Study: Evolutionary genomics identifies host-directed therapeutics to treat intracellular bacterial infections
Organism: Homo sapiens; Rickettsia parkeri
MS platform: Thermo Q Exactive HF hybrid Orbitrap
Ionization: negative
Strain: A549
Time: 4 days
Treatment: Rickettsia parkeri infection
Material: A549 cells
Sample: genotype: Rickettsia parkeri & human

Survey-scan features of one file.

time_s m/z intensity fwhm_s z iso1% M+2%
337 172.8677 1.6e5 15 - - -
337 265.0190 1.2e5 8 - - -
337 512.2996 9.8e4 3 1 31 -
337 214.0217 1.7e5 8 - - -
337 500.2785 1.2e5 3 1 31 -
337 258.9158 1.1e5 13 - - -
338 436.2834 8.3e5 2 1 22 -
338 126.8809 1.2e5 5 - - -
338 424.1551 1.2e5 2 1 22 -
338 810.5298 1.0e5 6 1 39 -
338 241.0721 1.1e5 5 - - -
339 61.9882 1.2e6 3 - - -
339 438.2993 2.6e5 6 - - -
340 277.1557 3.9e5 4 1 15 -
341 68.9957 1.8e5 37 - - -
342 885.5506 5.9e5 6 1 49 -
342 114.0559 4.0e5 7 - - -
342 883.5351 2.3e5 6 1 56 -
342 228.0102 1.4e5 7 - - -
342 158.0457 9.7e4 7 - - -
342 385.0746 2.2e5 4 1 15 11
342 252.0877 1.7e5 3 - - -
342 306.0266 1.6e5 7 - - -
343 255.0294 3.4e5 7 - - -
343 90.9877 2.2e5 8 - - -
343 860.5385 1.1e5 7 - - -
343 480.3099 3.5e5 2 1 28 -
344 61.9882 1.1e6 2 - - -
344 87.0088 6.3e5 7 - - -
344 857.5193 1.2e5 5 1 54 -
344 485.3379 1.1e5 2 1 19 -
344 478.2941 1.8e5 3 1 24 -
345 732.4829 2.0e5 5 1 47 11
345 61.9882 1.2e6 2 - - -
345 104.0175 3.9e5 5 - - -
345 151.9844 3.5e5 4 - - -
345 859.5347 2.0e5 6 - - -
345 810.5299 1.5e5 3 1 48 -
346 861.5501 1.7e5 6 - - -
346 812.5445 1.1e5 3 1 39 -
347 786.5299 3.3e5 3 1 52 -
347 452.2785 2.3e5 2 1 26 -
347 833.5195 1.5e5 4 1 45 -
347 788.5454 5.8e5 5 1 44 13
348 758.4986 1.8e5 4 - - -
348 311.1401 1.3e5 4 - - -
348 191.0196 1.0e5 15 - - -
349 885.5507 9.4e5 3 1 48 -
349 887.5656 8.3e5 4 1 50 -
349 760.5142 7.8e5 4 1 47 -
349 883.5350 2.2e5 3 1 60 -
349 438.2990 1.3e5 3 1 30 -
350 732.4829 2.4e5 4 1 47 15
350 889.5756 1.5e5 5 - - -
350 859.5349 3.5e5 4 1 51 -
350 857.5196 1.5e5 3 1 46 -
350 90.9869 1.8e5 2 - - -
351 61.9882 1.1e6 3 - - -
351 300.0774 1.6e5 4 1 13 -
352 87.0087 4.5e5 2 - - -
352 91.0053 1.6e5 3 - - -
352 126.8808 9.9e4 2 - - -
352 861.5501 3.6e5 4 1 50 -
353 132.8678 9.1e5 4 - - -
353 87.0088 5.1e5 6 - - -
353 116.9284 4.0e5 5 - - -
353 257.8192 3.2e5 18 - - -
353 833.5196 2.9e5 3 1 54 -
353 187.9417 2.1e5 39 - - -
353 835.5340 1.7e5 3 1 48 13
353 232.9311 1.6e5 37 1 24 -
353 863.5632 1.1e5 4 - - -
354 96.9696 4.5e5 4 - - -
355 255.8222 3.4e5 19 - - -
355 140.9860 2.8e5 19 - - -
355 126.8808 2.2e5 4 - - -
355 259.8161 1.1e5 18 - - -
357 195.8108 1.4e5 18 - - -
357 273.1457 1.3e5 3 - - -
358 191.8551 1.7e5 18 - - -
359 61.9882 1.2e6 2 - - -
359 96.9696 5.5e5 9 - - -
359 94.9808 1.7e5 15 - - -
359 87.0088 4.9e5 5 - - -
359 173.0454 3.1e5 7 - - -
360 197.8079 1.7e5 18 - - -
360 126.8809 2.3e5 5 - - -
361 140.9860 2.8e5 6 - - -
361 182.8965 1.4e5 23 - - -
362 126.9049 7.1e5 11 - - -
362 128.9595 1.5e5 35 - - -
362 316.1666 1.6e5 3 1 21 -
362 148.0073 1.3e5 9 - - -
363 343.0961 1.5e5 3 - - -
363 311.1589 1.2e5 3 - - -
363 160.8791 1.0e5 7 - - -
363 279.1480 1.8e5 3 - - -
364 160.8034 1.0e5 4 - - -
364 96.9696 5.7e5 2 - - -
364 166.8331 2.2e5 18 - - -
